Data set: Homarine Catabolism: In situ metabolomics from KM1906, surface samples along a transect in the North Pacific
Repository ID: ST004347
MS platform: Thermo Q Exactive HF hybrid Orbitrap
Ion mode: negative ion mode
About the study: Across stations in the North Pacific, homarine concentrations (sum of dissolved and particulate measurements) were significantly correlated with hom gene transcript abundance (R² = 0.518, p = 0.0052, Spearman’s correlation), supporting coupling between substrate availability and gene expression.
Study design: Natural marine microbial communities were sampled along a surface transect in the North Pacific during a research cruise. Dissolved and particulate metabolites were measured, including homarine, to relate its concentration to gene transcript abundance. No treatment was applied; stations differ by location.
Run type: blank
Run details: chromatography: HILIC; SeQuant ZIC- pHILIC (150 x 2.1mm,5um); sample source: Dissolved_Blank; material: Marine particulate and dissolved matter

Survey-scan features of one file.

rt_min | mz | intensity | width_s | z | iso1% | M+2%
9.24 | 239.140 | 8.1e4 | 20 | - | - | -
9.24 | 130.040 | 7.3e4 | 14 | - | - | -
9.24 | 206.163 | 7.2e4 | 22 | - | - | -
9.24 | 143.034 | 6.0e4 | 6 | - | - | -
9.26 | 63.961 | 5.7e4 | 19 | - | - | -
9.29 | 120.056 | 1.4e5 | 6 | - | - | -
9.29 | 163.062 | 1.3e5 | 6 | - | - | -
9.29 | 136.051 | 1.3e5 | 13 | - | - | -
9.29 | 131.035 | 1.1e5 | 8 | - | - | -
9.29 | 107.043 | 1.1e5 | 6 | - | - | -
9.29 | 118.040 | 1.1e5 | 6 | - | - | -
9.29 | 133.051 | 9.3e4 | 14 | - | - | -
9.29 | 150.067 | 8.8e4 | 12 | - | - | -
9.29 | 107.024 | 8.0e4 | 11 | - | - | -
9.29 | 95.024 | 7.9e4 | 11 | - | - | -
9.29 | 87.008 | 5.5e4 | 28 | - | - | -
9.30 | 148.051 | 1.0e5 | 14 | - | - | -
9.30 | 121.051 | 1.0e5 | 9 | - | - | -
9.30 | 186.078 | 9.4e4 | 9 | - | - | -
9.30 | 157.051 | 8.3e4 | 15 | - | - | -
9.30 | 189.078 | 7.0e4 | 11 | - | - | -
9.32 | 110.024 | 2.5e5 | 18 | - | - | -
9.32 | 224.013 | 7.4e4 | 13 | - | - | -
9.32 | 215.083 | 5.6e4 | 16 | - | - | -
9.34 | 179.035 | 1.5e5 | 16 | - | - | -
9.38 | 94.924 | 2.9e5 | 15 | - | - | -
9.38 | 180.926 | 1.6e5 | 18 | - | - | -
9.38 | 136.891 | 1.0e5 | 16 | - | - | -
9.38 | 167.836 | 7.2e4 | 14 | - | - | -
9.40 | 288.909 | 3.3e5 | 21 | - | - | -
9.40 | 134.894 | 2.9e5 | 16 | - | - | -
9.40 | 209.934 | 2.5e5 | 18 | - | - | -
9.40 | 212.235 | 2.2e5 | 7 | - | - | -
9.40 | 130.956 | 1.4e5 | 9 | - | - | -
9.40 | 211.931 | 9.6e4 | 17 | - | - | -
9.40 | 169.834 | 8.6e4 | 15 | - | - | -
9.40 | 96.921 | 4.9e4 | 8 | - | - | -
9.42 | 192.030 | 1.6e5 | 13 | - | - | -
9.42 | 252.899 | 1.0e5 | 17 | - | - | -
9.42 | 246.898 | 7.3e4 | 21 | - | - | -
9.42 | 123.901 | 6.9e4 | 15 | - | - | -
9.42 | 101.023 | 6.9e4 | 46 | - | - | -
9.42 | 198.892 | 5.1e4 | 11 | - | - | -
9.43 | 83.024 | 3.3e5 | 6 | - | - | -
9.43 | 199.170 | 1.1e5 | 170 | - | - | -
9.43 | 174.828 | 9.7e4 | 12 | - | - | -
9.43 | 110.035 | 7.8e4 | 7 | - | - | -
9.43 | 152.939 | 6.9e4 | 10 | - | - | -
9.43 | 118.951 | 6.7e4 | 19 | - | - | -
9.43 | 248.054 | 5.4e4 | 8 | - | - | -
9.45 | 168.836 | 2.3e5 | 20 | - | - | -
9.45 | 364.890 | 1.4e5 | 23 | - | - | -
9.45 | 287.912 | 1.1e5 | 22 | - | - | -
9.45 | 246.057 | 8.1e4 | 20 | - | - | -
9.45 | 212.929 | 8.0e4 | 10 | - | - | -
9.45 | 119.946 | 6.7e4 | 16 | - | - | -
9.45 | 123.965 | 3.5e4 | 8 | - | - | -
9.46 | 172.830 | 1.9e5 | 20 | - | - | -
9.46 | 187.097 | 8.9e4 | 17 | - | - | -
9.46 | 76.958 | 7.7e4 | 12 | - | - | -
9.46 | 161.045 | 4.3e4 | 9 | - | - | -
9.48 | 74.961 | 8.9e4 | 19 | - | - | -
9.48 | 135.970 | 8.2e4 | 5 | - | - | -
9.49 | 230.917 | 1.8e5 | 19 | - | - | -
9.49 | 258.921 | 6.1e4 | 5 | - | - | -
9.51 | 170.833 | 2.9e5 | 20 | - | - | -
9.51 | 212.241 | 1.3e5 | 15 | - | - | -
9.51 | 274.881 | 6.7e4 | 16 | - | - | -
9.51 | 93.018 | 5.4e4 | 6 | - | - | -
9.53 | 366.887 | 6.9e4 | 9 | - | - | -
9.54 | 88.003 | 1.7e5 | 22 | - | - | -
9.54 | 87.008 | 6.3e4 | 9 | - | - | -
9.54 | 129.055 | 6.2e4 | 65 | - | - | -
9.54 | 174.921 | 5.0e4 | 8 | - | - | -
9.54 | 151.039 | 4.3e4 | 7 | - | - | -
9.56 | 212.018 | 1.5e5 | 62 | - | - | -
9.56 | 61.037 | 6.7e4 | 15 | - | - | -
9.57 | 117.018 | 5.5e4 | 12 | - | - | -
9.59 | 211.912 | 2.8e5 | 22 | - | - | -
9.61 | 272.884 | 5.3e4 | 6 | - | - | -
9.62 | 87.019 | 1.0e5 | 12 | - | - | -
9.62 | 123.901 | 7.9e4 | 11 | - | - | -
9.62 | 122.035 | 4.7e4 | 7 | - | - | -
9.64 | 177.078 | 1.0e5 | 8 | - | - | -
9.64 | 100.039 | 4.9e4 | 10 | - | - | -
9.65 | 112.998 | 7.1e4 | 21 | - | - | -
9.67 | 118.040 | 1.7e5 | 7 | - | - | -
9.67 | 175.062 | 1.0e5 | 13 | - | - | -
9.69 | 117.928 | 1.0e5 | 28 | - | - | -
9.69 | 200.945 | 5.3e4 | 8 | - | - | -
9.69 | 123.968 | 5.2e4 | 12 | - | - | -
9.72 | 293.892 | 5.8e4 | 5 | - | - | -
9.72 | 124.035 | 5.7e4 | 25 | - | - | -
9.72 | 244.906 | 5.5e4 | 11 | - | - | -
9.73 | 312.012 | 6.8e4 | 14 | - | - | -
9.73 | 170.996 | 5.2e4 | 19 | - | - | -
9.75 | 166.050 | 6.3e4 | 7 | - | - | -
9.76 | 298.914 | 6.6e4 | 24 | - | - | -
9.76 | 294.889 | 5.9e4 | 8 | - | - | -
9.78 | 61.036 | 1.1e5 | 52 | - | - | -
9.78 | 111.019 | 6.8e4 | 8 | - | - | -
9.78 | 293.177 | 5.8e4 | 12 | - | - | -
9.79 | 92.024 | 2.9e5 | 8 | - | - | -
9.79 | 65.013 | 2.3e5 | 13 | - | - | -
9.79 | 120.056 | 2.2e5 | 15 | - | - | -
9.79 | 131.035 | 2.2e5 | 9 | - | - | -
9.79 | 130.040 | 2.0e5 | 16 | - | - | -
9.79 | 150.067 | 1.8e5 | 6 | - | - | -
9.79 | 81.045 | 1.6e5 | 9 | - | - | -
9.79 | 122.035 | 1.5e5 | 22 | - | - | -
9.79 | 65.997 | 1.2e5 | 18 | - | - | -
9.79 | 146.072 | 1.1e5 | 9 | - | - | -
9.79 | 95.024 | 1.0e5 | 27 | - | - | -
9.79 | 107.024 | 9.6e4 | 22 | - | - | -
9.79 | 99.019 | 9.2e4 | 15 | - | - | -
9.79 | 124.051 | 8.3e4 | 17 | - | - | -
9.79 | 125.035 | 8.0e4 | 9 | - | - | -
9.81 | 190.014 | 1.7e5 | 12 | - | - | -
9.81 | 272.884 | 7.4e4 | 7 | - | - | -
9.81 | 406.869 | 7.2e4 | 9 | - | - | -
9.81 | 87.008 | 6.3e4 | 7 | - | - | -
9.83 | 82.029 | 2.0e5 | 12 | - | - | -
9.83 | 177.981 | 1.9e5 | 17 | - | - | -
9.83 | 121.051 | 1.5e5 | 34 | - | - | -
9.83 | 159.067 | 1.4e5 | 10 | - | - | -
9.83 | 111.055 | 1.0e5 | 25 | - | - | -
9.83 | 189.078 | 9.3e4 | 13 | - | - | -
9.83 | 138.066 | 9.2e4 | 15 | - | - | -
9.83 | 354.866 | 8.0e4 | 6 | - | - | -
9.84 | 82.040 | 1.3e5 | 40 | - | - | -
9.84 | 146.024 | 9.5e4 | 20 | - | - | -
9.84 | 190.991 | 6.3e4 | 9 | - | - | -
9.86 | 137.035 | 7.3e4 | 16 | - | - | -
9.86 | 114.933 | 4.8e4 | 17 | - | - | -
9.89 | 184.938 | 6.8e4 | 9 | - | - | -
9.89 | 370.869 | 6.4e4 | 9 | - | - | -
9.91 | 146.097 | 8.5e4 | 13 | - | - | -
9.91 | 239.140 | 4.4e4 | 9 | - | - | -
9.92 | 167.057 | 2.8e5 | 19 | - | - | -
9.94 | 227.068 | 1.0e5 | 39 | - | - | -
9.94 | 180.030 | 8.2e4 | 11 | - | - | -
9.94 | 358.881 | 5.4e4 | 8 | - | - | -
9.94 | 170.996 | 5.1e4 | 6 | - | - | -
9.97 | 63.961 | 6.1e4 | 28 | - | - | -
9.97 | 61.027 | 5.6e4 | 7 | - | - | -
9.98 | 211.912 | 2.9e5 | 6 | - | - | -
9.98 | 146.965 | 7.3e4 | 40 | - | - | -
10.00 | 212.240 | 1.8e5 | 7 | - | - | -
10.00 | 184.938 | 5.0e4 | 7 | - | - | -
10.03 | 176.994 | 1.0e5 | 15 | - | - | -
10.03 | 206.163 | 7.0e4 | 19 | - | - | -
10.06 | 171.067 | 1.8e5 | 4 | - | - | -
10.06 | 207.030 | 6.7e4 | 8 | - | - | -
10.06 | 178.962 | 5.5e4 | 9 | - | - | -
10.08 | 85.028 | 1.7e5 | 21 | - | - | -
10.08 | 370.869 | 6.9e4 | 19 | - | - | -
10.08 | 272.019 | 5.9e4 | 25 | - | - | -
10.08 | 161.045 | 4.9e4 | 12 | - | - | -
10.11 | 117.018 | 5.4e4 | 11 | - | - | -
10.14 | 298.914 | 6.7e4 | 10 | - | - | -
10.14 | 168.050 | 6.3e4 | 7 | - | - | -
10.14 | 316.880 | 4.3e4 | 10 | - | - | -
10.14 | 124.041 | 4.1e4 | 7 | - | - | -
10.15 | 227.066 | 1.0e5 | 24 | - | - | -
10.17 | 152.035 | 9.3e4 | 19 | - | - | -
10.17 | 254.907 | 7.9e4 | 50 | - | - | -
10.17 | 231.016 | 6.4e4 | 7 | - | - | -
10.19 | 96.959 | 1.0e5 | 14 | - | - | -
10.19 | 394.859 | 6.3e4 | 7 | - | - | -
10.19 | 61.037 | 5.7e4 | 6 | - | - | -
10.19 | 169.098 | 5.3e4 | 9 | - | - | -
10.20 | 108.045 | 9.3e4 | 14 | - | - | -
10.20 | 293.892 | 7.4e4 | 24 | - | - | -
10.22 | 249.970 | 5.3e4 | 15 | - | - | -
10.23 | 206.163 | 6.3e4 | 7 | - | - | -
10.23 | 137.035 | 5.2e4 | 6 | - | - | -
10.23 | 473.283 | 4.1e4 | 7 | - | - | -
10.25 | 72.992 | 6.6e4 | 7 | - | - | -
10.25 | 403.979 | 6.3e4 | 8 | - | - | -
10.25 | 215.083 | 4.9e4 | 8 | - | - | -
10.26 | 93.017 | 5.9e4 | 19 | - | - | -
10.28 | 212.133 | 1.1e5 | 22 | - | - | -
10.31 | 148.051 | 3.1e5 | 7 | - | - | -
10.31 | 122.035 | 2.8e5 | 6 | - | - | -
10.31 | 82.029 | 2.7e5 | 6 | - | - | -
10.31 | 82.040 | 2.5e5 | 6 | - | - | -
10.31 | 134.035 | 2.3e5 | 4 | - | - | -
10.31 | 150.067 | 2.2e5 | 4 | - | - | -
10.31 | 123.055 | 2.2e5 | 7 | - | - | -
10.31 | 163.062 | 2.2e5 | 7 | - | - | -
10.31 | 95.024 | 2.1e5 | 4 | - | - | -
10.31 | 121.051 | 2.1e5 | 8 | - | - | -
10.31 | 105.045 | 2.0e5 | 7 | - | - | -
10.31 | 81.045 | 1.9e5 | 6 | - | - | -
10.31 | 159.067 | 1.9e5 | 7 | - | - | -
10.31 | 157.051 | 1.8e5 | 7 | - | - | -
10.31 | 131.036 | 1.7e5 | 6 | - | - | -
10.31 | 133.051 | 1.7e5 | 4 | - | - | -
10.31 | 97.040 | 1.7e5 | 5 | - | - | -
10.31 | 124.051 | 1.5e5 | 14 | - | - | -
